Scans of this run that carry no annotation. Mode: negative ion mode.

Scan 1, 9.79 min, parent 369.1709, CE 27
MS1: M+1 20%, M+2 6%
155.1437(5)
178.0062(4)
178.9831(3)
254.9981(4)
268.9818(4)
280.9854(4)
288.9806(5)
302.9791(3)
352.9822(8)
369.1706(100)

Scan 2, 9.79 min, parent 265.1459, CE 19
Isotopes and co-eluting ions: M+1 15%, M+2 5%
112.9810(9)
138.9951(7)
162.0555(6)
178.9868(8)
198.9880(9)
207.0257(8)
216.9888(33)
224.9752(6)
246.9977(13)
265.1455(100)

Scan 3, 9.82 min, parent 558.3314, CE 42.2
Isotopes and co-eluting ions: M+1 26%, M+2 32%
168.0404(4)
224.0671(8)
283.2627(100)
284.2660(22)

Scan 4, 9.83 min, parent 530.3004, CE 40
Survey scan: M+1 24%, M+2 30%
152.9933(4)
168.0418(6)
224.0679(12)
242.0783(3)
255.2314(100)
256.2339(20)
311.2194(2)

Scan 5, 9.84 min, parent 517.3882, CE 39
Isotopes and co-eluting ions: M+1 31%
401.3003(57)
403.3195(63)
455.3864(52)
457.4027(45)
473.4008(63)
481.3679(62)
483.3860(37)
499.3719(100)
501.3932(79)
517.3925(69)

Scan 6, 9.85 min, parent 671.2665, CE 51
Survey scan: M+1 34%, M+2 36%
101.0098(100)
146.8657(97)
147.0787(59)
148.8635(71)
167.0245(55)
230.9849(55)
258.9705(56)
272.9372(57)
367.0131(45)
437.9595(48)

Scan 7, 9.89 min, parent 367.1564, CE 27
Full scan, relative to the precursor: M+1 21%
111.0049(7)
113.0734(6)
165.9845(7)
166.9819(6)
216.9836(11)
225.0058(7)
308.9947(7)
311.1437(9)
325.0027(6)
367.1549(100)

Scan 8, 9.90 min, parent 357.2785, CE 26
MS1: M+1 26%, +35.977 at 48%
123.0788(46)
142.9883(64)
218.9883(39)
252.9868(88)
275.9785(58)
292.9830(56)
314.2969(41)
317.0053(51)
318.9732(39)
357.2809(100)

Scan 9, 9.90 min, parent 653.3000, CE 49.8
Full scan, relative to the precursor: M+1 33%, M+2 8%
130.8873(19)
148.9987(25)
267.1128(100)
268.1160(15)
285.1242(79)
355.1658(29)
385.1766(57)
447.1328(91)
448.1286(13)
653.2982(56)

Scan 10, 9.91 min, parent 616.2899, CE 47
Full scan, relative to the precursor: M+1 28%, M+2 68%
113.0735(71)
116.9907(57)
143.8438(56)
241.0043(74)
249.1793(60)
277.1582(71)
283.2602(99)
331.2293(62)
384.0048(56)
393.1651(100)

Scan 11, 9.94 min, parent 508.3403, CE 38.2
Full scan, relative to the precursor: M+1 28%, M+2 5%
152.9953(4)
168.0427(7)
224.0671(5)
283.2093(3)
283.2627(100)
284.2648(18)

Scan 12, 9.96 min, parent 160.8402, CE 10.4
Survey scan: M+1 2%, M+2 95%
118.0292(36)
120.9862(14)
124.9827(13)
142.9916(15)
160.8398(100)

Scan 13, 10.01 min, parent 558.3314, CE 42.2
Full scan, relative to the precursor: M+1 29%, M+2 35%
168.0417(5)
224.0669(9)
242.0788(2)
283.2628(100)
284.2655(21)

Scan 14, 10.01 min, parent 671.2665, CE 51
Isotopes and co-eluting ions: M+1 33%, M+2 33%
173.0107(40)
192.9762(50)
293.2460(100)
299.1863(74)
353.9823(42)
368.9696(37)
404.9903(61)
430.9007(53)
437.9695(50)
598.1205(34)

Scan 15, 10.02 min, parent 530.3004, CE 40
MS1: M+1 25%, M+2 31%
152.9935(4)
168.0409(3)
224.0670(10)
242.0789(3)
255.1826(4)
255.2313(100)
256.2337(18)
257.2327(3)
309.2802(2)
322.9945(2)

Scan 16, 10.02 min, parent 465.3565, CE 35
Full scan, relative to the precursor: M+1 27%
141.1262(33)
187.1318(18)
215.1652(18)
263.2349(27)
279.2298(25)
281.2457(21)
423.3822(34)
424.3819(17)
449.3593(100)
450.3647(41)

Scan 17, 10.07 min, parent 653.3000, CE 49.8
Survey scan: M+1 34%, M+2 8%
149.0005(10)
168.0417(8)
267.1140(100)
268.1166(17)
285.1213(27)
355.1664(12)
385.1774(20)
386.1788(10)
447.1269(17)
653.2988(17)

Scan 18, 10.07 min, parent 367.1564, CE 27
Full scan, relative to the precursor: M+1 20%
178.9748(5)
181.0142(4)
202.9752(8)
242.9851(5)
298.9866(4)
308.9662(6)
323.3306(7)
328.9808(12)
353.9703(4)
367.1548(100)

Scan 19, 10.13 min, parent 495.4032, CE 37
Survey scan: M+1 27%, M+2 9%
169.1585(67)
179.1420(38)
197.1530(100)
215.1631(60)
279.2318(69)
297.2414(66)
298.2428(24)
477.3895(39)
478.3965(24)
495.4058(80)

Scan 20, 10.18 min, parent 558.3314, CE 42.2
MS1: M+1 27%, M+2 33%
152.9943(5)
168.0407(5)
224.0671(10)
281.2489(4)
283.2626(100)
284.2656(15)
285.2669(3)

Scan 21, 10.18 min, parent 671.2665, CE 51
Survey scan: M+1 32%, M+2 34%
146.8659(71)
224.9754(53)
239.0125(46)
282.9799(53)
290.3434(45)
338.9760(46)
513.9885(53)
613.4389(85)
615.4640(100)
635.5005(48)

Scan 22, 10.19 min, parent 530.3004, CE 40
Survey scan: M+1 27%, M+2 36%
152.9952(3)
168.0355(2)
169.1579(3)
224.0678(8)
242.0795(3)
255.2310(100)
256.2345(17)
257.2401(4)
293.2120(6)
477.3942(3)

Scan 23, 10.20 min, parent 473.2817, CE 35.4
205.1596(22)
206.1627(4)
411.3663(4)
413.3780(4)
429.3664(4)
431.3839(4)
455.3500(3)
457.2499(7)
457.3683(6)
473.2805(100)

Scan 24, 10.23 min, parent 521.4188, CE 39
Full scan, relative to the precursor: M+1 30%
168.0414(57)
271.2268(31)
297.2422(48)
347.3276(44)
392.3163(44)
405.3344(37)
459.4101(33)
477.4311(33)
503.4079(100)
521.4221(98)

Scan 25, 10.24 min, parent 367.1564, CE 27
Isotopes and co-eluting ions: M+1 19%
112.9814(6)
183.0098(5)
207.0260(4)
219.0034(4)
243.0251(7)
263.1323(6)
289.2406(5)
303.0263(6)
350.9879(4)
367.1565(100)

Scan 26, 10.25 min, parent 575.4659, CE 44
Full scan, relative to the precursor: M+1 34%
171.1011(34)
181.1217(100)
403.3547(42)
539.4506(71)
541.4609(26)
557.4197(28)
557.4496(53)
558.4470(27)
559.4668(32)
575.4616(39)

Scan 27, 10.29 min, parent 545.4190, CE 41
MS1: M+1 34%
113.0960(69)
155.0674(61)
249.1852(35)
251.1956(38)
429.3341(100)
483.4112(35)
527.4056(74)
528.4133(39)
529.4200(64)
545.4164(44)

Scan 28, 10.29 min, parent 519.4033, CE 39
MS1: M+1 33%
251.2355(54)
271.2254(43)
297.2393(100)
391.3233(35)
403.3165(37)
457.4029(33)
459.4210(36)
501.3888(31)
503.4072(42)
519.4011(45)

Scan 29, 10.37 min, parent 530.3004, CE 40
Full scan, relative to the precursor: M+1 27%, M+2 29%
168.0394(5)
197.1496(4)
224.0688(8)
253.2190(2)
255.2305(100)
256.2021(3)
256.2330(19)
297.2433(3)
302.9876(2)
515.4313(3)

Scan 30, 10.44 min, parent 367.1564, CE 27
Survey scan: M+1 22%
141.8753(4)
178.9884(9)
240.9874(4)
252.9542(6)
252.9926(6)
298.9833(5)
304.9704(5)
318.9868(5)
355.9635(5)
367.1554(100)

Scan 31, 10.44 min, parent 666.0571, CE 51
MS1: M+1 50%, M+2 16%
184.0387(46)
221.0581(13)
249.0539(20)
358.9966(42)
360.0089(12)
515.0396(16)
620.0579(22)
621.0663(22)
633.4402(16)
666.0571(100)

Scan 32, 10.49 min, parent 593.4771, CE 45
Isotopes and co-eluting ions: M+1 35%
171.1015(39)
279.2318(66)
281.2451(28)
297.2398(100)
298.2466(27)
313.2349(42)
315.2522(96)
316.2530(26)
559.4658(23)
577.4773(48)

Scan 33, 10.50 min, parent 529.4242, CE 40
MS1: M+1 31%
224.0679(10)
242.0793(3)
255.2311(100)
256.2332(16)
467.4229(9)
469.4370(5)
511.4075(9)
512.4182(4)
513.4259(8)
529.4256(5)

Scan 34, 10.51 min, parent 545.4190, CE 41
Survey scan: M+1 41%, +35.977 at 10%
113.0945(23)
141.1241(20)
251.1992(23)
251.2344(26)
267.1934(100)
271.2263(26)
295.2244(53)
297.2389(18)
298.2468(20)
529.4209(18)

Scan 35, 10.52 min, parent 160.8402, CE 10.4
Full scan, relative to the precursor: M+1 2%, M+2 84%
105.0349(5)
109.0914(4)
114.0193(11)
117.0243(13)
118.0286(23)
118.9914(2)
122.9977(10)
124.8465(19)
151.0565(3)
160.8400(100)

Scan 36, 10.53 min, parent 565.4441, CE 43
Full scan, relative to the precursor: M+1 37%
171.1021(16)
201.1105(22)
225.2196(72)
253.2156(22)
271.2253(100)
283.2596(25)
295.2265(26)
297.2383(23)
313.2351(25)
315.2511(47)

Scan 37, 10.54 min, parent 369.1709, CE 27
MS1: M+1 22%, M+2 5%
228.9848(6)
232.9726(5)
266.9768(5)
303.9911(5)
308.9849(5)
322.0002(7)
332.9810(4)
350.9849(4)
352.9774(4)
369.1690(100)

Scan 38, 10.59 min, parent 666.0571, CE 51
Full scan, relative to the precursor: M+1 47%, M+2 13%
109.9338(13)
184.0397(57)
249.0520(25)
358.9984(23)
541.4553(23)
559.4582(21)
620.0618(30)
621.0709(17)
636.0599(12)
666.0567(100)

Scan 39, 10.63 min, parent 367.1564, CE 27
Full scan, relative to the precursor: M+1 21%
161.0021(5)
192.9807(6)
206.9820(10)
215.0174(6)
224.0361(9)
250.9963(7)
280.9815(7)
284.9981(6)
326.9835(8)
367.1559(100)

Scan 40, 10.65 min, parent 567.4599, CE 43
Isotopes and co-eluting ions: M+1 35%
225.2202(79)
253.2151(15)
271.2254(100)
272.2267(32)
283.2629(14)
297.2391(33)
313.2368(17)
315.2521(84)
316.2502(16)
515.4467(17)

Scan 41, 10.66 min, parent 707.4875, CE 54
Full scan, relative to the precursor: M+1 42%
168.0417(100)
169.0453(3)
659.5118(3)

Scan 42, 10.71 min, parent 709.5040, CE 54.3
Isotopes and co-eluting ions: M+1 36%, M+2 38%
168.0418(100)
169.0441(4)
659.5111(3)
660.5111(2)

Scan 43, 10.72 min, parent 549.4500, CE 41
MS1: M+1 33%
171.1014(19)
225.2207(100)
253.2148(28)
271.2256(92)
279.2319(26)
295.2249(40)
297.2397(48)
489.4568(20)
507.4754(55)
533.4564(45)

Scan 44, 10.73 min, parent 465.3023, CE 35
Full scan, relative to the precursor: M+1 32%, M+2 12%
158.9199(10)
182.9801(5)
238.9743(5)
255.0041(5)
284.9867(7)
320.9851(6)
331.2229(8)
346.9880(6)
424.3544(8)
465.3047(100)

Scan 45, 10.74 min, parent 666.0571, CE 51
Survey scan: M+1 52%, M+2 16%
184.0373(61)
249.0541(17)
358.9956(17)
487.0304(15)
516.0498(14)
541.4573(42)
559.4651(22)
620.0643(28)
621.0716(14)
666.0569(100)

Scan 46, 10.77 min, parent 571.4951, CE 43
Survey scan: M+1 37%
141.1261(25)
193.1832(18)
221.1428(17)
249.2171(30)
277.2162(24)
279.2321(30)
295.2245(100)
296.2289(23)
297.2411(32)
513.4748(22)

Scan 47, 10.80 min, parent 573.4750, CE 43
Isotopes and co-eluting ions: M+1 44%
251.2366(35)
277.2148(11)
279.2274(23)
281.2453(25)
295.2248(100)
296.2302(15)
297.2408(41)
298.2358(11)
533.4922(12)
559.4724(14)

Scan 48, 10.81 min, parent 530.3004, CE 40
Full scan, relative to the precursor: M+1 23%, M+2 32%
152.9929(3)
168.0424(6)
224.0678(13)
242.0691(3)
255.2311(100)
256.2350(19)
469.4339(4)
471.4580(3)
513.4277(4)
515.4432(6)

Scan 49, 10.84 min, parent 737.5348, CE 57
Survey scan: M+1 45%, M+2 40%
168.0424(100)
169.0458(4)
687.5400(3)

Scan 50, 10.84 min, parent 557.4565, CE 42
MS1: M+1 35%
283.2610(56)
495.4560(84)
496.4585(30)
497.4403(35)
497.4714(63)
498.4736(44)
539.4427(74)
541.4537(100)
542.4601(48)
557.4556(48)

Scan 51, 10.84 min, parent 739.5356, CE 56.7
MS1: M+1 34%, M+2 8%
168.0421(100)
169.0448(8)
170.0489(3)
255.2292(5)
279.2304(4)
281.2287(3)
281.2492(2)

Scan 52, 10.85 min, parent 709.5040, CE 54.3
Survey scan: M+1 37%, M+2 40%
168.0413(100)
169.0434(2)
659.5081(3)
661.5139(2)

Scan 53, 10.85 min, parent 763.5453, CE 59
168.0414(100)
169.0446(4)
227.1994(6)
253.2152(7)
255.2283(10)
256.2333(4)
279.2310(18)
280.2324(3)
281.2436(4)
303.2295(5)

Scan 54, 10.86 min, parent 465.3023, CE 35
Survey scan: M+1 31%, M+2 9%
148.9982(7)
213.0250(8)
214.9927(7)
271.9795(10)
298.9805(7)
300.9839(8)
332.2325(6)
337.1480(7)
337.1798(9)
465.2978(100)

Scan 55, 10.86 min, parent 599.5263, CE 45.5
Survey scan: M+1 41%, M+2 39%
168.0407(100)
263.0029(25)
266.9872(19)
278.2386(20)
312.9942(19)
502.5016(24)
506.9139(27)
543.4711(23)
545.4962(29)
550.4200(23)

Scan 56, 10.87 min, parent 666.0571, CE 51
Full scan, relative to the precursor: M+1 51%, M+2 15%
184.0390(72)
249.0514(18)
296.9915(14)
358.9974(22)
359.9974(17)
480.9935(19)
543.0303(16)
620.0641(43)
621.0646(26)
666.0566(100)

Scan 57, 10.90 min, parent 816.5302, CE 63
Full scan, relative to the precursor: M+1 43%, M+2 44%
168.0404(16)
224.0669(17)
255.2305(78)
256.2358(13)
259.2419(9)
279.2301(100)
280.2332(19)
303.2285(39)
304.2332(12)
305.2419(10)

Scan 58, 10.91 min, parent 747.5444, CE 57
140.0103(7)
163.0734(3)
168.0409(100)
169.0442(4)
196.0390(6)
285.2532(2)
303.2327(9)
687.5441(4)

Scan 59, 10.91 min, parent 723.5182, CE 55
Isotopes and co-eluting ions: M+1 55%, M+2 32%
168.0410(100)
169.0456(6)
196.0354(6)
239.2391(6)
240.9866(4)
279.2305(36)
280.2326(15)
304.2368(6)
305.2423(5)
673.5231(4)

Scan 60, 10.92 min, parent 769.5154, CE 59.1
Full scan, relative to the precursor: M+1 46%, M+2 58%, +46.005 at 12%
115.0735(22)
140.0098(23)
152.9937(21)
168.0411(54)
255.2305(36)
279.2328(100)
281.2460(44)
282.2498(37)
285.2222(22)
303.2303(15)

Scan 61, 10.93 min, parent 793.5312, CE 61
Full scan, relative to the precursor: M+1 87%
152.9937(3)
168.0417(8)
169.0418(2)
224.0664(5)
255.2303(51)
256.2337(21)
279.2304(100)
280.2343(43)
281.2444(14)

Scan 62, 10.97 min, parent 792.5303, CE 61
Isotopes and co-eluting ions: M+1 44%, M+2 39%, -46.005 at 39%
168.0416(8)
255.2304(38)
256.2349(6)
261.2200(2)
279.2308(100)
280.2345(23)
281.2457(9)

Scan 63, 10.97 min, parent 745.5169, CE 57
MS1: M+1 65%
140.0099(9)
168.0411(100)
169.0449(5)
196.0390(8)
252.8763(4)
255.2339(4)
259.2395(5)
279.2303(6)
303.2235(10)
594.4570(5)

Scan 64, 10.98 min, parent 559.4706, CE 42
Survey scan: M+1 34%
181.1233(28)
497.4659(67)
498.4731(45)
499.4826(100)
500.4872(46)
541.4584(93)
542.4598(73)
543.4693(75)
544.4767(31)
559.4722(40)

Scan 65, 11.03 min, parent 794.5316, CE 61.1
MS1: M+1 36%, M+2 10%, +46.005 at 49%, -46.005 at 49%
123.0402(4)
152.9972(3)
168.0413(7)
224.0665(5)
255.2310(49)
256.2347(12)
279.2311(100)
280.2019(3)
280.2331(20)
281.2417(24)

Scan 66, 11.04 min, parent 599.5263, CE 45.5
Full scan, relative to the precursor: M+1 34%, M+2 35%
153.0162(52)
204.9529(72)
243.1328(84)
312.9896(69)
371.9520(58)
390.9963(53)
438.9729(53)
562.4924(100)
562.9501(53)
563.4951(52)

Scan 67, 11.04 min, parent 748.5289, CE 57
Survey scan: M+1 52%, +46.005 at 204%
140.0090(25)
168.0410(100)
177.0928(6)
196.0374(15)
205.1936(8)
253.2133(7)
303.2310(48)
304.2319(6)
331.2632(17)
404.9757(8)

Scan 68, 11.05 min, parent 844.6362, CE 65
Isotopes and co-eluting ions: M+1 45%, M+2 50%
168.0414(84)
255.2307(47)
259.2390(28)
269.2489(30)
279.2313(93)
280.2340(30)
281.2426(100)
283.2594(88)
303.2295(50)
305.2446(57)

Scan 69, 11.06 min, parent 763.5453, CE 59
140.0102(6)
168.0413(100)
169.0414(2)
253.2157(5)
255.2303(11)
279.2290(7)
281.2411(4)
283.2623(11)
303.2299(11)
331.2582(3)

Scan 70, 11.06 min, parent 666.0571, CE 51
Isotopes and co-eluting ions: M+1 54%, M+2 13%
184.0387(88)
221.0584(29)
358.9973(41)
451.0195(15)
515.0455(20)
620.0654(36)
621.0615(30)
622.0554(18)
636.0595(20)
666.0534(100)

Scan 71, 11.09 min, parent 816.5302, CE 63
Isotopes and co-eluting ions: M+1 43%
168.0410(20)
224.0658(13)
255.2298(100)
256.2325(20)
279.2297(71)
280.2358(15)
281.2436(19)
303.2293(45)
304.2339(15)
305.2448(32)

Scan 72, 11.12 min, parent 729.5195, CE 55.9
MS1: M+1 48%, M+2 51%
136.9786(51)
227.7836(43)
253.2170(60)
255.2292(52)
281.2446(100)
288.9809(37)
407.9846(37)
420.9821(47)
440.9727(45)
464.3005(39)

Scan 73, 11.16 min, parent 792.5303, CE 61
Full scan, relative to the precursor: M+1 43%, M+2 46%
168.0415(7)
224.0677(5)
255.1965(4)
255.2306(54)
256.2352(6)
279.2313(100)
280.2343(17)
281.2446(13)

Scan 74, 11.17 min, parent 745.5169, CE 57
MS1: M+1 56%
115.0740(9)
168.0154(11)
168.0419(100)
196.0382(10)
239.2354(12)
255.2318(14)
256.2336(7)
281.2456(20)
282.2507(13)
283.2614(10)

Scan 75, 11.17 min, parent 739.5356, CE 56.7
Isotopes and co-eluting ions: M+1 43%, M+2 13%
152.9962(4)
168.0406(86)
169.0470(5)
224.0694(2)
227.2021(3)
255.2304(41)
256.2317(3)
279.2309(100)
280.2336(7)
281.2445(7)

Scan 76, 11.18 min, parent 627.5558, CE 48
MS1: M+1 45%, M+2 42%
165.0165(60)
176.9996(56)
293.0013(52)
302.9818(55)
307.0376(58)
338.9780(94)
341.0074(56)
352.9873(100)
358.9617(57)
366.9793(55)

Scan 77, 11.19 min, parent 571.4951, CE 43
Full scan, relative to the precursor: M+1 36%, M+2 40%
148.0546(71)
212.9807(100)
214.9875(96)
249.2019(68)
257.9833(90)
288.9330(72)
295.2169(92)
297.2403(88)
301.2477(76)
493.4327(85)

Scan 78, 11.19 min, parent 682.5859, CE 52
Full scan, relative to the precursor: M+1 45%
115.0769(41)
118.9908(67)
184.9825(100)
266.9889(46)
340.9626(72)
361.0075(71)
414.9668(61)
534.9833(47)
582.4872(44)
625.3517(52)

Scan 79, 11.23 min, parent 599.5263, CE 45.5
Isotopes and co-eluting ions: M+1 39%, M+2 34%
152.9930(93)
224.9958(70)
257.9507(91)
354.9671(100)
354.9868(83)
365.9861(68)
377.9732(91)
458.9810(65)
476.9691(81)
481.9696(67)

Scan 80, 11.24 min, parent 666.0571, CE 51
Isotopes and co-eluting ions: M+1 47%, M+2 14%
184.0357(63)
221.0532(20)
249.0529(27)
358.9973(22)
360.9914(16)
620.0161(19)
620.0621(43)
621.0674(32)
636.0559(20)
666.0536(100)

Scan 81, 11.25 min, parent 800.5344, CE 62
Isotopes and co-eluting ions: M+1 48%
168.0423(16)
224.0680(8)
255.2300(48)
256.2348(6)
259.2387(4)
279.2309(100)
280.2326(12)
281.2453(8)
303.2295(18)
304.2341(4)

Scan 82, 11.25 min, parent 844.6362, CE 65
168.0417(75)
224.0668(13)
255.2316(14)
279.2304(18)
281.2461(10)
283.2618(100)
284.2625(16)
303.2296(53)
304.2296(17)
305.2449(42)

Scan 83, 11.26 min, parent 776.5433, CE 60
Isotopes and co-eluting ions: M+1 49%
140.0098(4)
152.9953(4)
168.0403(16)
255.2304(19)
279.2303(100)
280.2332(22)
281.2439(22)
303.2258(6)
331.2608(4)
446.3002(4)

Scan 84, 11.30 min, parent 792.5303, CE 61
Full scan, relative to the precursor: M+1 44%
152.9928(3)
168.0404(14)
224.0676(5)
255.1982(5)
255.2313(70)
256.2327(10)
279.2307(100)
280.2342(20)
281.2473(40)
282.2498(6)

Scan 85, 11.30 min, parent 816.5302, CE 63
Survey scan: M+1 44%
168.0415(46)
255.2307(100)
256.2328(12)
279.2310(100)
280.2343(9)
281.2459(18)
303.2316(29)
304.2335(8)
305.2451(45)
306.2510(9)

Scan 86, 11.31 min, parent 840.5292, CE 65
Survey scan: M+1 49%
168.0415(72)
224.0664(17)
255.2298(100)
256.2332(12)
259.2378(9)
279.2297(18)
281.2473(34)
283.2599(37)
303.2307(40)
329.2446(9)

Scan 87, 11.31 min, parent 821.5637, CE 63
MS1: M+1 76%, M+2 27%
168.0419(17)
224.0675(7)
255.2310(7)
256.2365(5)
279.2305(100)
280.2339(45)
281.2437(22)
282.2499(10)
283.2611(37)
284.2644(14)

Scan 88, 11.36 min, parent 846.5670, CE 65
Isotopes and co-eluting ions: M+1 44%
168.0419(100)
224.0667(12)
279.2312(14)
281.2470(9)
283.2623(75)
284.2648(21)
303.2315(20)
304.2341(13)
305.2454(46)
306.2493(25)

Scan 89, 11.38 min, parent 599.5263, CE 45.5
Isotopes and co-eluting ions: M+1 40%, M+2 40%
185.0727(51)
271.0192(43)
292.0071(42)
301.2488(38)
318.9803(38)
340.9819(59)
383.0278(100)
417.0329(57)
497.9777(41)
499.9610(44)

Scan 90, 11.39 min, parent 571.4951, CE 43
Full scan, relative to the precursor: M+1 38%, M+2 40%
111.0021(77)
171.0976(86)
178.9881(62)
220.9824(74)
288.9807(100)
297.2394(63)
334.9902(67)
359.9550(67)
474.9775(63)
544.9514(61)

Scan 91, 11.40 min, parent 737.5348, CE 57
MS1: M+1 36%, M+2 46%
168.0413(100)
169.0427(5)
241.1976(3)
255.2295(2)
279.2303(5)
314.9731(2)
368.9764(3)
428.9775(2)
438.9748(3)
687.5411(5)

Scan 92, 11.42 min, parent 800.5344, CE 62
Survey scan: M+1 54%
168.0407(24)
224.0663(5)
255.2304(43)
256.2319(8)
259.2398(6)
279.2293(100)
280.2351(12)
281.2448(19)
303.2301(32)
305.2481(11)

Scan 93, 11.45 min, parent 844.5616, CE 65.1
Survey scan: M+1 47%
168.0416(100)
224.0667(12)
255.2323(5)
279.2314(6)
283.2616(62)
284.2639(12)
303.2289(23)
304.2323(5)
305.2433(28)
306.2501(6)

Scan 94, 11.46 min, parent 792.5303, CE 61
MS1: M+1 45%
152.9948(4)
168.0415(46)
224.0670(8)
255.2306(67)
256.2347(12)
279.2314(100)
280.2359(20)
281.2454(79)
282.2494(10)
303.2308(3)

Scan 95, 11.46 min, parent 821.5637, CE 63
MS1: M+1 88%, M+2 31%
168.0418(28)
169.0458(5)
224.0664(4)
255.2299(5)
279.2307(100)
280.2344(42)
281.2462(28)
283.2624(54)
284.2652(23)
307.2585(4)

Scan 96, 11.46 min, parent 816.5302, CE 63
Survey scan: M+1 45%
168.0408(60)
224.0652(9)
255.2310(53)
256.2363(7)
279.2307(100)
281.2453(16)
283.2602(26)
303.2302(14)
305.2463(37)
306.2498(8)

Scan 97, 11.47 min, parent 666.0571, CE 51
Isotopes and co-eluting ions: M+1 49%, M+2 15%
184.0387(61)
185.0429(17)
219.9583(18)
221.0555(19)
249.0551(33)
358.9975(24)
516.0426(16)
620.0637(42)
621.0643(21)
666.0549(100)

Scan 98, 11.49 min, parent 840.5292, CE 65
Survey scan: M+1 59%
168.0414(100)
224.0663(15)
255.2304(53)
256.2349(10)
281.2460(16)
283.2611(69)
303.2288(54)
305.2468(10)
329.2471(7)
331.2630(7)

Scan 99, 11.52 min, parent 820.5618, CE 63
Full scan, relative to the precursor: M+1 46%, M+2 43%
168.0411(29)
169.0455(4)
224.0668(4)
255.2307(5)
279.2313(100)
280.2349(16)
281.2439(14)
283.2617(47)
284.2631(6)
307.2591(5)

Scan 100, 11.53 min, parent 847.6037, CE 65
168.0415(100)
169.0434(7)
279.2318(3)
281.2455(3)
283.2611(19)
284.2651(7)
304.2289(2)
305.2440(17)
306.2488(11)
307.2592(5)

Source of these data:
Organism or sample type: Homo sapiens
MS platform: Agilent 6550 QTOF
Method: RPLC negative mode
Material: follicular fluid
This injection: sample source: Follicular fluid; fertility status: Control
Dataset: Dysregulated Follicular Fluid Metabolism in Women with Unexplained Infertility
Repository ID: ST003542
